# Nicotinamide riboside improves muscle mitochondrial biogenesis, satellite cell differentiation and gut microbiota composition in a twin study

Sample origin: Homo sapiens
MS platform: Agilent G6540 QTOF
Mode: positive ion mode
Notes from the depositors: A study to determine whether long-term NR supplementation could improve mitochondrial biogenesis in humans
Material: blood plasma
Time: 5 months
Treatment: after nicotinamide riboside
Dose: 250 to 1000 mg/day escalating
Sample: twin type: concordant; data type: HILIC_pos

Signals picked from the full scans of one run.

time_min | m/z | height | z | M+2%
3.43 | 414.618 | 6.2e2 | - | -
3.43 | 91.966 | 6.0e2 | - | -
3.43 | 340.688 | 5.2e2 | - | -
3.43 | 992.098 | 4.1e2 | - | -
3.44 | 334.693 | 1.7e3 | - | -
3.44 | 560.484 | 1.3e3 | - | -
3.44 | 636.417 | 9.7e2 | - | -
3.44 | 558.488 | 9.7e2 | - | -
3.44 | 408.625 | 9.3e2 | - | -
3.44 | 634.419 | 8.7e2 | - | -
3.44 | 247.133 | 8.6e2 | - | -
3.44 | 712.346 | 6.5e2 | - | -
3.44 | 638.413 | 5.5e2 | - | -
3.44 | 395.353 | 5.4e2 | - | -
3.44 | 191.055 | 5.2e2 | - | -
3.44 | 168.032 | 5.0e2 | - | -
3.44 | 243.133 | 4.9e2 | - | -
3.44 | 990.110 | 4.0e2 | - | -
3.45 | 564.479 | 6.4e2 | - | -
3.45 | 556.489 | 4.9e2 | - | -
3.46 | 190.823 | 9.9e2 | - | -
3.46 | 71.037 | 8.3e2 | - | -
3.46 | 312.154 | 5.3e2 | - | -
3.48 | 297.240 | 4.5e2 | - | -
3.49 | 223.063 | 4.5e2 | - | -
3.49 | 73.034 | 4.3e2 | - | -
3.51 | 544.506 | 4.4e2 | - | -
3.52 | 142.087 | 1.0e3 | - | -
3.52 | 266.752 | 4.6e2 | - | -
3.52 | 260.072 | 4.5e2 | - | -
3.52 | 337.330 | 4.0e2 | - | -
3.53 | 468.581 | 1.1e3 | - | -
3.53 | 340.685 | 7.0e2 | - | -
3.53 | 694.375 | 4.2e2 | - | -
3.54 | 173.092 | 9.8e2 | - | -
3.54 | 366.374 | 9.5e2 | - | -
3.54 | 122.081 | 9.4e2 | - | -
3.54 | 470.579 | 9.1e2 | - | -
3.54 | 285.007 | 7.6e2 | - | -
3.54 | 184.046 | 7.0e2 | - | -
3.54 | 346.131 | 5.8e2 | - | -
3.54 | 219.068 | 5.4e2 | - | -
3.54 | 217.004 | 4.8e2 | - | -
3.54 | 258.103 | 4.3e2 | - | -
3.54 | 924.355 | 4.1e2 | - | -
3.54 | 548.507 | 4.0e2 | - | -
3.55 | 408.368 | 2.3e3 | - | -
3.55 | 336.325 | 1.6e3 | - | -
3.55 | 376.298 | 1.4e3 | - | -
3.55 | 225.035 | 1.1e3 | - | -
3.55 | 283.008 | 9.5e2 | - | -
3.55 | 189.058 | 7.5e2 | - | -
3.55 | 1010.068 | 7.4e2 | - | -
3.55 | 994.092 | 7.0e2 | - | -
3.55 | 290.106 | 6.1e2 | - | -
3.55 | 472.574 | 5.6e2 | - | -
3.55 | 506.216 | 5.0e2 | - | -
3.55 | 128.071 | 4.2e2 | - | -
3.55 | 145.097 | 4.1e2 | - | -
3.56 | 337.143 | 2.1e3 | 1 | -
3.56 | 301.119 | 1.4e3 | - | -
3.56 | 496.341 | 8.8e2 | - | -
3.56 | 299.140 | 7.5e2 | - | -
3.56 | 227.155 | 6.6e2 | - | -
3.56 | 269.976 | 6.3e2 | - | -
3.56 | 1006.075 | 6.0e2 | - | -
3.56 | 396.646 | 5.6e2 | - | -
3.56 | 692.377 | 5.3e2 | - | -
3.56 | 1012.069 | 5.3e2 | - | -
3.56 | 227.032 | 4.6e2 | - | -
3.56 | 369.383 | 4.5e2 | - | -
3.57 | 394.648 | 7.7e2 | - | -
3.57 | 644.492 | 7.3e2 | - | -
3.57 | 990.107 | 6.7e2 | - | -
3.57 | 992.099 | 6.5e2 | - | -
3.57 | 206.045 | 6.3e2 | - | -
3.57 | 541.451 | 5.8e2 | - | -
3.57 | 308.118 | 5.0e2 | - | -
3.57 | 815.721 | 4.9e2 | - | -
3.57 | 786.199 | 4.1e2 | - | -
3.57 | 258.099 | 4.0e2 | - | -
3.57 | 546.506 | 4.0e2 | - | -
3.58 | 600.468 | 1.2e3 | - | -
3.58 | 408.178 | 9.5e2 | - | -
3.58 | 292.901 | 8.5e2 | - | -
3.58 | 203.066 | 7.2e2 | - | -
3.58 | 758.572 | 6.0e2 | - | -
3.58 | 435.181 | 5.7e2 | - | -
3.58 | 547.398 | 5.5e2 | 1 | -
3.58 | 466.585 | 5.5e2 | - | -
3.58 | 522.352 | 5.1e2 | - | -
3.58 | 542.513 | 4.9e2 | - | -
3.58 | 990.099 | 4.8e2 | - | -
3.58 | 615.091 | 4.8e2 | - | -
3.58 | 133.076 | 4.4e2 | - | -
3.58 | 504.208 | 4.3e2 | - | -
3.58 | 474.574 | 4.0e2 | - | -
3.58 | 398.643 | 4.0e2 | - | -
3.58 | 1004.083 | 3.9e2 | - | -
3.59 | 452.395 | 2.3e3 | - | -
3.59 | 320.717 | 1.3e3 | - | -
3.59 | 312.156 | 1.2e3 | - | -
3.59 | 377.326 | 1.0e3 | - | -
3.59 | 246.786 | 8.8e2 | - | -
3.59 | 114.064 | 8.6e2 | - | -
3.59 | 675.676 | 6.7e2 | 1 | -
3.59 | 195.186 | 6.5e2 | - | -
3.59 | 354.342 | 6.0e2 | - | -
3.59 | 210.160 | 5.5e2 | - | -
3.59 | 658.514 | 5.3e2 | - | -
3.59 | 139.051 | 4.8e2 | - | -
3.59 | 840.638 | 4.4e2 | - | -
3.59 | 275.098 | 3.9e2 | - | -
3.61 | 246.784 | 8.0e2 | - | -
3.61 | 322.713 | 7.4e2 | - | -
3.61 | 520.340 | 7.1e2 | - | -
3.61 | 234.221 | 6.9e2 | - | -
3.61 | 101.060 | 5.0e2 | - | -
3.61 | 796.784 | 4.6e2 | - | -
3.61 | 248.780 | 4.4e2 | - | -
3.61 | 760.583 | 4.2e2 | - | -
3.61 | 524.367 | 4.0e2 | - | -
3.61 | 528.433 | 3.8e2 | - | -
3.62 | 302.124 | 1.0e3 | - | -
3.62 | 323.053 | 9.4e2 | - | -
3.62 | 244.787 | 7.5e2 | - | -
3.62 | 338.150 | 5.8e2 | - | -
3.62 | 234.097 | 4.4e2 | - | -
3.62 | 760.574 | 4.4e2 | - | -
3.62 | 452.357 | 4.2e2 | - | -
3.62 | 242.223 | 4.0e2 | - | -
3.62 | 435.274 | 4.0e2 | - | -
3.63 | 378.326 | 6.8e2 | - | -
3.63 | 266.105 | 6.5e2 | - | -
3.63 | 279.030 | 6.0e2 | - | -
3.63 | 350.112 | 5.3e2 | - | -
3.63 | 145.076 | 4.7e2 | - | -
3.64 | 122.054 | 6.6e2 | - | -
3.64 | 364.142 | 5.7e2 | - | -
3.64 | 346.073 | 5.5e2 | - | -
3.64 | 277.047 | 5.1e2 | - | -
3.64 | 538.538 | 4.8e2 | - | -
3.64 | 644.498 | 4.7e2 | - | -
3.64 | 266.224 | 4.5e2 | - | -
3.64 | 454.375 | 4.2e2 | - | -
3.64 | 396.355 | 4.2e2 | - | -
3.65 | 364.341 | 1.6e3 | - | -
3.65 | 227.176 | 1.0e3 | - | -
3.65 | 375.101 | 9.9e2 | - | -
3.65 | 336.322 | 8.8e2 | 1 | -
3.65 | 199.064 | 8.2e2 | - | -
3.65 | 425.367 | 7.8e2 | - | -
3.65 | 322.286 | 7.7e2 | - | -
3.65 | 243.137 | 6.7e2 | - | -
3.65 | 428.383 | 6.3e2 | - | -
3.65 | 222.112 | 5.7e2 | - | -
3.65 | 166.086 | 5.7e2 | - | -
3.65 | 223.217 | 5.0e2 | - | -
3.65 | 408.333 | 5.0e2 | - | -
3.65 | 214.181 | 4.8e2 | - | -
3.65 | 819.716 | 4.7e2 | - | -
3.66 | 244.192 | 1.2e3 | - | -
3.66 | 158.154 | 8.7e2 | - | -
3.66 | 226.179 | 8.4e2 | - | -
3.66 | 318.719 | 7.8e2 | - | -
3.66 | 391.342 | 6.7e2 | - | -
3.66 | 305.046 | 6.3e2 | - | -
3.66 | 422.349 | 5.8e2 | - | -
3.66 | 679.511 | 4.0e2 | - | -
3.67 | 496.421 | 1.9e3 | - | -
3.67 | 540.447 | 1.7e3 | - | -
3.67 | 196.024 | 1.6e3 | - | -
3.67 | 358.094 | 5.3e2 | - | -
3.67 | 195.147 | 5.2e2 | - | -
3.67 | 208.136 | 3.9e2 | - | -
3.68 | 273.049 | 1.3e3 | - | -
3.68 | 181.134 | 7.0e2 | - | -
3.68 | 111.091 | 6.1e2 | - | -
3.68 | 402.101 | 5.4e2 | - | -
3.68 | 157.170 | 4.8e2 | - | -
3.68 | 288.231 | 4.2e2 | - | -
3.68 | 392.652 | 4.1e2 | - | -
3.68 | 185.164 | 4.1e2 | - | -
3.69 | 162.058 | 1.2e3 | - | -
3.69 | 375.097 | 6.5e2 | - | -
3.69 | 602.465 | 6.2e2 | - | -
3.69 | 145.032 | 5.8e2 | - | -
3.69 | 819.705 | 4.1e2 | - | -
3.69 | 103.050 | 4.0e2 | - | -
3.70 | 537.536 | 8.5e2 | - | -
3.70 | 114.091 | 6.6e2 | - | -
3.70 | 272.233 | 5.7e2 | - | -
3.70 | 170.854 | 5.2e2 | - | -
3.70 | 798.779 | 3.9e2 | - | -
3.71 | 308.295 | 1.4e3 | - | -
3.71 | 395.357 | 1.2e3 | - | -
3.71 | 571.460 | 9.2e2 | 1 | -
3.71 | 199.129 | 8.6e2 | - | -
3.71 | 243.133 | 7.4e2 | - | -
3.71 | 336.689 | 6.6e2 | - | -
3.71 | 702.534 | 5.3e2 | - | -
3.71 | 206.191 | 4.9e2 | - | -
3.71 | 241.190 | 4.1e2 | - | -
3.71 | 162.128 | 3.9e2 | - | -
3.72 | 707.490 | 9.1e2 | 1 | -
3.72 | 316.322 | 7.6e2 | - | -
3.72 | 365.344 | 5.4e2 | - | -
3.73 | 556.442 | 1.6e3 | - | -
3.73 | 702.538 | 5.7e2 | - | -
3.73 | 422.342 | 3.9e2 | - | -
3.74 | 212.144 | 9.8e2 | - | -
3.74 | 210.161 | 5.9e2 | - | -
3.74 | 585.477 | 5.0e2 | - | -
3.74 | 257.223 | 4.5e2 | - | -
3.74 | 229.198 | 4.3e2 | - | -
3.74 | 385.351 | 4.1e2 | - | -
3.75 | 311.313 | 9.0e2 | - | -
3.75 | 226.161 | 8.9e2 | - | -
3.75 | 276.197 | 8.9e2 | - | -
3.75 | 119.089 | 6.8e2 | - | -
3.75 | 285.298 | 5.6e2 | - | -
3.75 | 256.178 | 5.1e2 | - | -
3.75 | 156.113 | 4.9e2 | - | -
3.76 | 208.170 | 5.5e2 | - | -
3.76 | 133.104 | 4.3e2 | - | -
3.76 | 422.308 | 3.8e2 | - | -
3.76 | 710.205 | 3.8e2 | - | -
3.77 | 584.473 | 1.2e3 | - | -
3.77 | 513.419 | 8.9e2 | - | -
3.77 | 286.128 | 8.7e2 | - | -
3.77 | 428.337 | 6.9e2 | - | -
3.77 | 644.494 | 6.4e2 | - | -
3.77 | 290.282 | 4.6e2 | - | -
3.77 | 484.407 | 4.4e2 | - | -
3.77 | 109.075 | 4.3e2 | - | -
3.77 | 139.050 | 4.2e2 | - | -
3.78 | 227.173 | 1.5e3 | - | -
3.78 | 114.056 | 1.2e3 | - | -
3.78 | 202.918 | 7.2e2 | - | -
3.78 | 659.514 | 5.7e2 | - | -
3.78 | 281.086 | 4.6e2 | - | -
3.79 | 350.326 | 2.0e3 | - | -
3.79 | 377.325 | 1.2e3 | - | -
3.79 | 688.519 | 4.2e2 | - | -
3.79 | 349.292 | 4.2e2 | - | -
3.80 | 527.435 | 1.3e3 | 1 | -
3.80 | 172.097 | 9.0e2 | - | -
3.81 | 312.326 | 8.3e2 | - | -
3.81 | 283.176 | 5.4e2 | - | -
3.82 | 243.288 | 8.5e2 | - | -
3.82 | 381.340 | 7.3e2 | - | -
3.83 | 439.382 | 1.2e3 | - | -
3.83 | 601.470 | 5.9e2 | - | -
3.83 | 148.112 | 3.8e2 | - | -
3.85 | 614.484 | 1.7e3 | - | -
3.85 | 96.922 | 9.5e2 | - | -
3.85 | 230.187 | 6.1e2 | - | -
3.85 | 239.151 | 6.1e2 | - | -
3.86 | 309.178 | 1.1e3 | - | -
3.86 | 497.425 | 8.8e2 | - | -
3.86 | 409.371 | 8.3e2 | - | -
3.86 | 144.462 | 8.2e2 | - | -
3.86 | 175.107 | 5.4e2 | - | -
3.86 | 213.143 | 5.0e2 | - | -
3.86 | 320.717 | 4.0e2 | - | -
3.87 | 325.152 | 1.0e3 | - | -
3.87 | 672.526 | 4.8e2 | - | -
3.88 | 145.076 | 4.2e2 | - | -
3.89 | 289.294 | 5.7e2 | - | -
3.90 | 128.072 | 5.8e2 | - | -
3.90 | 378.327 | 5.7e2 | - | -
3.90 | 205.126 | 5.6e2 | - | -
3.90 | 144.663 | 4.1e2 | - | -
3.91 | 541.450 | 6.3e2 | - | -
3.92 | 615.485 | 7.9e2 | - | -
3.92 | 141.066 | 5.9e2 | - | -
3.92 | 89.060 | 5.7e2 | - | -
3.93 | 380.337 | 2.0e3 | - | -
3.93 | 512.416 | 2.0e3 | - | -
3.93 | 378.322 | 7.4e2 | - | -
3.93 | 351.330 | 6.5e2 | - | -
3.94 | 615.491 | 4.8e2 | - | -
3.94 | 109.076 | 4.2e2 | - | -
3.94 | 629.502 | 4.2e2 | - | -
3.95 | 468.389 | 2.4e3 | - | -
3.95 | 707.488 | 7.5e2 | 1 | -
3.95 | 557.445 | 5.8e2 | - | -
3.95 | 127.086 | 4.5e2 | - | -
3.95 | 195.149 | 4.2e2 | - | -
3.95 | 406.201 | 4.0e2 | - | -
3.96 | 288.290 | 1.9e3 | - | -
3.96 | 663.453 | 1.8e3 | 1 | 18
3.96 | 228.196 | 1.8e3 | - | -
3.96 | 483.409 | 1.3e3 | - | -
3.96 | 159.113 | 6.4e2 | - | -
3.96 | 114.066 | 5.4e2 | - | -
3.96 | 224.130 | 4.5e2 | - | -
3.96 | 142.097 | 4.2e2 | - | -
3.97 | 537.535 | 1.1e3 | 1 | -
3.97 | 440.383 | 4.9e2 | - | -
3.97 | 185.165 | 4.1e2 | - | -
3.97 | 257.224 | 4.1e2 | - | -
3.98 | 336.312 | 1.1e3 | - | -
3.98 | 658.510 | 8.4e2 | - | -
3.98 | 322.286 | 7.0e2 | - | -
3.98 | 363.311 | 6.8e2 | - | -
3.98 | 356.078 | 5.8e2 | - | -
3.98 | 392.289 | 4.3e2 | - | -
3.98 | 243.133 | 4.2e2 | - | -
3.98 | 90.935 | 4.1e2 | - | -
3.98 | 243.208 | 4.0e2 | - | -
3.99 | 311.313 | 9.4e2 | - | -
3.99 | 282.279 | 7.3e2 | - | -
3.99 | 262.253 | 6.4e2 | - | -
3.99 | 382.377 | 4.3e2 | - | -
3.99 | 364.308 | 4.1e2 | - | -
3.99 | 309.298 | 3.9e2 | - | -
4.00 | 266.223 | 9.2e2 | - | -
4.00 | 64.016 | 8.3e2 | - | -
4.00 | 628.498 | 7.2e2 | - | -
4.00 | 199.131 | 7.2e2 | - | -
4.00 | 222.112 | 4.7e2 | - | -
4.00 | 372.274 | 3.8e2 | - | -
4.01 | 469.394 | 9.0e2 | - | -
4.01 | 143.118 | 8.5e2 | - | -
4.01 | 644.494 | 5.9e2 | - | -
4.01 | 126.110 | 3.8e2 | - | -
4.02 | 226.179 | 4.8e2 | - | -
4.02 | 171.148 | 4.4e2 | - | -
4.03 | 237.232 | 6.2e2 | - | -
4.03 | 280.239 | 5.4e2 | - | -
4.03 | 347.312 | 4.6e2 | - | -
4.03 | 672.525 | 3.9e2 | - | -
4.04 | 251.185 | 5.2e2 | - | -
4.04 | 365.346 | 4.7e2 | - | -
4.05 | 378.326 | 7.7e2 | - | -
4.05 | 223.216 | 4.3e2 | - | -
4.05 | 234.220 | 4.0e2 | - | -
4.06 | 273.121 | 2.4e3 | 1 | -
4.06 | 261.181 | 2.0e3 | - | -
4.06 | 118.438 | 4.6e2 | - | -
4.07 | 239.149 | 1.0e3 | - | -
4.07 | 425.368 | 6.6e2 | - | -
4.07 | 80.948 | 4.3e2 | - | -
4.09 | 557.447 | 4.9e2 | - | -
4.09 | 204.171 | 4.6e2 | - | -
4.09 | 290.286 | 4.0e2 | - | -
4.10 | 629.500 | 4.0e2 | - | -
4.11 | 157.170 | 4.0e2 | - | -
4.12 | 139.123 | 1.5e3 | - | -
4.12 | 453.398 | 9.2e2 | - | -
4.12 | 242.222 | 9.1e2 | - | -
4.12 | 289.295 | 7.1e2 | - | -
4.12 | 285.299 | 7.0e2 | - | -
4.12 | 168.120 | 5.1e2 | - | -
4.12 | 309.297 | 4.1e2 | - | -
4.13 | 299.140 | 7.1e2 | - | -
4.13 | 394.070 | 6.4e2 | - | -
4.14 | 309.229 | 5.2e2 | - | -
4.14 | 59.060 | 4.8e2 | - | -
4.16 | 124.087 | 2.1e3 | - | -
4.16 | 382.380 | 5.6e2 | - | -
4.16 | 295.212 | 4.4e2 | - | -
4.17 | 358.091 | 5.9e2 | - | -
4.17 | 209.138 | 4.7e2 | - | -
4.17 | 680.514 | 4.4e2 | - | -
4.17 | 363.309 | 4.2e2 | - | -
4.18 | 175.072 | 1.6e3 | - | -
4.18 | 146.092 | 9.1e2 | - | -
4.18 | 152.072 | 7.4e2 | - | -
4.18 | 152.102 | 4.0e2 | - | -
4.19 | 395.356 | 1.4e3 | - | -
4.19 | 169.132 | 4.1e2 | - | -
4.19 | 211.143 | 4.1e2 | - | -
4.19 | 724.508 | 3.9e2 | - | -
4.20 | 168.123 | 9.6e2 | - | -
4.20 | 181.134 | 5.6e2 | - | -
4.20 | 300.203 | 5.2e2 | - | -
4.21 | 192.139 | 1.9e3 | - | -
4.21 | 513.422 | 7.9e2 | - | -
4.21 | 347.312 | 5.0e2 | - | -
4.21 | 175.109 | 4.9e2 | - | -
4.21 | 195.147 | 4.4e2 | - | -
4.21 | 234.222 | 4.0e2 | - | -
4.22 | 129.102 | 1.5e3 | - | -
4.22 | 174.125 | 1.4e3 | - | -
4.22 | 212.144 | 9.8e2 | - | -
4.22 | 210.050 | 9.3e2 | - | -
4.22 | 152.070 | 4.9e2 | - | -
4.22 | 212.175 | 4.6e2 | - | -
4.22 | 257.223 | 4.4e2 | - | -
4.23 | 679.510 | 1.1e3 | - | -
4.23 | 428.337 | 9.0e2 | - | -
4.23 | 109.075 | 8.1e2 | - | -
4.23 | 282.280 | 7.0e2 | - | -
4.23 | 210.162 | 6.7e2 | - | -
4.23 | 243.209 | 5.2e2 | - | -
4.23 | 408.175 | 5.2e2 | - | -
4.23 | 153.137 | 4.4e2 | - | -
4.24 | 149.060 | 2.2e3 | - | -
